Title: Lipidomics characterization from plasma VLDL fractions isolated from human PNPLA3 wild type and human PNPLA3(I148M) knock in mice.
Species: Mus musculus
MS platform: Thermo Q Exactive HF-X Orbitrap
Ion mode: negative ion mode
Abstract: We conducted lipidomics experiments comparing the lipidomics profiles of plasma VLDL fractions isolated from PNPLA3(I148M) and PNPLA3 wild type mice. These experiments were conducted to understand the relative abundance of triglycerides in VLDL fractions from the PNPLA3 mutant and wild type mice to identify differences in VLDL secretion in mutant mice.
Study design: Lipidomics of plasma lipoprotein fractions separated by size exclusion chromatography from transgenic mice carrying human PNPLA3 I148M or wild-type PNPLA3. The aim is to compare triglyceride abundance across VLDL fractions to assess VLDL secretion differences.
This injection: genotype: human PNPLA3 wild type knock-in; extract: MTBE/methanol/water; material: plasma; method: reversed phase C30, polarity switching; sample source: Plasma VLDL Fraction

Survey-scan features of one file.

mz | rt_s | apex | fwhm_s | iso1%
837.586 | 792 | 3.7e5 | 12 | 28
790.562 | 793 | 4.4e5 | 14 | 59
852.578 | 794 | 1.4e6 | 12 | -
862.599 | 794 | 4.5e5 | 11 | 54
836.583 | 795 | 6.6e5 | 13 | -
746.515 | 796 | 3.1e6 | 8 | 51
854.593 | 797 | 1.2e6 | 14 | 51
248.905 | 797 | 6.3e5 | 7 | -
810.567 | 799 | 8.3e5 | 11 | 51
861.552 | 800 | 2.1e6 | 8 | 49
772.531 | 800 | 5.5e5 | 9 | 53
816.578 | 801 | 5.9e5 | 13 | -
248.900 | 804 | 8.3e5 | 44 | -
249.049 | 804 | 7.1e5 | 7 | -
383.080 | 804 | 4.5e5 | 43 | -
840.578 | 806 | 1.4e6 | 10 | 54
709.554 | 808 | 2.5e6 | 7 | 42
748.530 | 813 | 1.4e6 | 8 | 46
348.870 | 814 | 4.9e5 | 37 | -
306.106 | 814 | 3.5e5 | 35 | -
226.979 | 817 | 6.6e5 | 39 | -
816.578 | 820 | 2.0e6 | 12 | 52
722.515 | 821 | 1.6e6 | 7 | 50
812.583 | 821 | 1.4e6 | 12 | 51
838.599 | 821 | 1.3e6 | 13 | 51
249.050 | 823 | 3.7e5 | 6 | -
346.872 | 825 | 6.3e5 | 41 | -
887.568 | 826 | 1.7e6 | 7 | 52
312.043 | 827 | 7.4e5 | 36 | -
248.964 | 829 | 1.2e6 | 11 | -
248.905 | 829 | 5.2e5 | 4 | -
248.897 | 830 | 5.5e5 | 6 | -
904.609 | 830 | 3.7e5 | 9 | 60
878.594 | 835 | 2.1e7 | 10 | 54
946.581 | 835 | 8.9e5 | 10 | 54
249.042 | 835 | 5.3e5 | 5 | -
249.050 | 835 | 4.2e5 | 5 | -
788.583 | 835 | 3.7e5 | 11 | 65
775.599 | 836 | 1.2e6 | 9 | 52
778.562 | 836 | 4.7e6 | 10 | 47
804.667 | 842 | 3.7e5 | 11 | -
872.565 | 843 | 2.0e6 | 12 | 58
249.042 | 843 | 5.0e5 | 8 | -
940.553 | 843 | 4.3e5 | 13 | 54
804.578 | 843 | 5.5e7 | 10 | 48
201.144 | 843 | 5.6e5 | 10 | -
201.150 | 844 | 3.5e5 | 11 | -
249.049 | 847 | 5.5e5 | 4 | -
235.926 | 849 | 4.9e6 | 3 | 3
231.932 | 849 | 4.0e6 | 3 | -
299.919 | 849 | 5.4e5 | 5 | -
233.931 | 849 | 4.1e5 | 3 | -
232.931 | 849 | 3.8e5 | 4 | -
226.979 | 849 | 3.7e5 | 11 | -
830.594 | 850 | 4.0e6 | 14 | 50
790.541 | 852 | 2.4e6 | 6 | 52
516.919 | 855 | 5.1e5 | 51 | -
520.913 | 857 | 3.7e5 | 52 | 18
554.874 | 857 | 3.5e5 | 49 | -
504.901 | 857 | 6.8e5 | 49 | -
518.916 | 857 | 6.4e5 | 50 | -
482.958 | 857 | 3.8e5 | 49 | -
854.594 | 858 | 5.0e7 | 10 | 53
922.581 | 858 | 2.0e6 | 12 | 53
213.648 | 858 | 4.8e5 | 10 | 17
468.942 | 858 | 4.7e5 | 48 | -
538.861 | 858 | 3.9e5 | 49 | -
502.904 | 859 | 6.1e5 | 50 | 16
887.567 | 859 | 5.8e5 | 7 | 49
990.569 | 860 | 4.0e5 | 12 | 54
248.900 | 862 | 7.7e5 | 14 | -
344.980 | 862 | 7.4e5 | 606 | -
249.051 | 862 | 3.5e5 | 7 | -
881.613 | 864 | 5.1e5 | 19 | -
226.979 | 865 | 3.9e5 | 6 | -
1027.868 | 867 | 2.4e6 | 9 | 65
1007.899 | 870 | 5.2e5 | 8 | 76
248.905 | 870 | 5.1e5 | 8 | -
506.897 | 870 | 4.3e5 | 50 | -
470.939 | 870 | 4.2e5 | 50 | 21
830.594 | 871 | 6.0e7 | 10 | 50
207.648 | 871 | 5.8e5 | 10 | 16
207.654 | 871 | 3.7e5 | 10 | 23
898.581 | 872 | 2.4e6 | 10 | 48
966.568 | 872 | 4.5e5 | 13 | 53
552.877 | 872 | 4.2e5 | 51 | -
770.571 | 872 | 4.0e5 | 8 | -
248.898 | 873 | 6.9e5 | 11 | -
550.880 | 875 | 3.5e5 | 48 | -
766.541 | 876 | 4.8e6 | 7 | 52
426.968 | 876 | 1.5e6 | 55 | -
248.905 | 878 | 4.8e5 | 8 | -
572.888 | 879 | 3.4e5 | 95 | -
249.044 | 881 | 8.3e5 | 29 | -
249.041 | 885 | 4.1e5 | 11 | -
248.902 | 885 | 8.2e5 | 15 | -
742.541 | 890 | 2.1e6 | 8 | 46
818.594 | 895 | 5.7e5 | 14 | 56
880.609 | 897 | 4.9e5 | 11 | 51
248.906 | 897 | 3.4e5 | 6 | -
924.597 | 898 | 4.2e5 | 11 | 41
856.609 | 899 | 6.3e6 | 12 | 47
774.546 | 901 | 3.2e6 | 8 | 48
248.964 | 905 | 1.1e6 | 16 | -
384.936 | 906 | 3.7e5 | 48 | -
764.583 | 907 | 3.4e5 | 12 | 41
790.599 | 908 | 7.5e5 | 15 | 53
868.609 | 913 | 6.3e5 | 11 | 55
249.043 | 915 | 7.0e5 | 12 | -
231.932 | 918 | 2.5e6 | 4 | -
500.785 | 918 | 2.0e6 | 6 | -
352.854 | 918 | 1.2e6 | 6 | -
212.911 | 918 | 1.1e6 | 4 | -
539.788 | 918 | 9.0e5 | 8 | -
348.860 | 918 | 6.8e5 | 8 | -
390.871 | 918 | 3.5e5 | 7 | -
299.919 | 918 | 3.4e5 | 4 | -
776.562 | 919 | 3.1e6 | 8 | 51
249.050 | 925 | 5.9e5 | 16 | -
750.546 | 926 | 1.9e6 | 7 | 50
844.609 | 926 | 1.3e6 | 12 | 51
248.964 | 928 | 1.1e6 | 7 | -
840.615 | 928 | 4.2e5 | 14 | 62
248.902 | 932 | 8.1e5 | 39 | -
829.646 | 936 | 1.4e6 | 10 | 54
248.964 | 938 | 1.2e6 | 5 | -
249.043 | 939 | 7.0e5 | 11 | -
726.546 | 940 | 5.1e5 | 7 | 39
806.594 | 941 | 1.1e6 | 11 | 52
752.562 | 942 | 1.8e6 | 8 | 49
803.630 | 945 | 9.1e5 | 10 | 41
900.597 | 946 | 4.4e5 | 11 | 64
832.610 | 947 | 8.5e6 | 11 | 51
855.662 | 948 | 3.9e6 | 9 | 56
249.050 | 951 | 5.8e5 | 10 | -
249.047 | 952 | 8.4e5 | 43 | -
728.562 | 957 | 8.9e5 | 8 | 51
882.625 | 962 | 3.8e5 | 11 | 81
500.785 | 963 | 1.0e6 | 3 | -
346.872 | 964 | 9.7e5 | 5 | -
348.870 | 964 | 7.1e5 | 5 | -
802.562 | 964 | 4.2e5 | 4 | -
829.646 | 965 | 1.3e6 | 11 | 51
249.051 | 969 | 3.6e5 | 11 | -
249.042 | 970 | 6.6e5 | 23 | -
858.625 | 973 | 7.0e5 | 12 | 47
248.905 | 978 | 5.5e5 | 13 | -
843.662 | 979 | 1.0e6 | 10 | 51
248.897 | 983 | 6.1e5 | 12 | -
248.964 | 992 | 1.2e6 | 6 | -
802.578 | 994 | 1.1e6 | 7 | 60
346.872 | 994 | 6.6e5 | 5 | -
817.647 | 995 | 5.2e5 | 10 | 47
248.902 | 996 | 8.3e5 | 71 | -
280.940 | 996 | 4.2e5 | 60 | -
780.593 | 998 | 4.0e5 | 7 | 43
248.905 | 1003 | 4.8e5 | 9 | -
249.045 | 1005 | 8.3e5 | 9 | -
248.897 | 1005 | 5.4e5 | 12 | -
384.936 | 1006 | 5.2e5 | 63 | -
804.593 | 1008 | 1.5e6 | 7 | 56
843.662 | 1008 | 4.5e5 | 11 | 59
778.578 | 1013 | 7.6e5 | 6 | 46
857.678 | 1016 | 1.5e7 | 10 | 55
249.047 | 1016 | 7.6e5 | 18 | -
813.600 | 1016 | 3.7e5 | 10 | 50
730.578 | 1016 | 3.7e5 | 7 | 52
797.605 | 1016 | 3.6e5 | 13 | 38
925.665 | 1016 | 1.1e6 | 10 | 57
797.657 | 1017 | 3.5e5 | 10 | 44
713.622 | 1024 | 7.3e5 | 7 | 48
780.593 | 1026 | 1.9e6 | 6 | 51
854.675 | 1027 | 1.1e6 | 6 | 59
831.662 | 1029 | 7.7e6 | 10 | 51
249.046 | 1029 | 8.3e5 | 4 | -
899.649 | 1029 | 6.4e5 | 8 | 49
248.898 | 1033 | 6.4e5 | 12 | -
249.043 | 1033 | 6.0e5 | 8 | -
756.593 | 1036 | 8.0e5 | 6 | 53
248.905 | 1037 | 6.1e5 | 4 | -
828.659 | 1039 | 1.1e6 | 6 | 53
248.901 | 1039 | 8.3e5 | 55 | -
248.962 | 1040 | 3.3e6 | 190 | -
212.911 | 1044 | 4.1e5 | 4 | -
248.897 | 1049 | 5.6e5 | 10 | -
249.049 | 1057 | 6.3e5 | 11 | -
845.677 | 1066 | 2.1e6 | 11 | 53
248.905 | 1066 | 4.3e5 | 7 | -
248.962 | 1069 | 3.5e6 | 6 | -
248.897 | 1071 | 5.0e5 | 9 | -
1011.873 | 1075 | 5.0e5 | 6 | 69
248.962 | 1077 | 3.5e6 | 22 | -
692.622 | 1077 | 1.1e6 | 6 | 58
760.609 | 1077 | 6.1e5 | 5 | 45
249.049 | 1086 | 6.4e5 | 17 | -
666.606 | 1088 | 8.9e5 | 6 | 44
734.594 | 1088 | 4.3e5 | 6 | 56
249.046 | 1089 | 8.1e5 | 54 | -
927.681 | 1096 | 3.8e5 | 9 | 53
859.693 | 1097 | 4.3e6 | 10 | 52
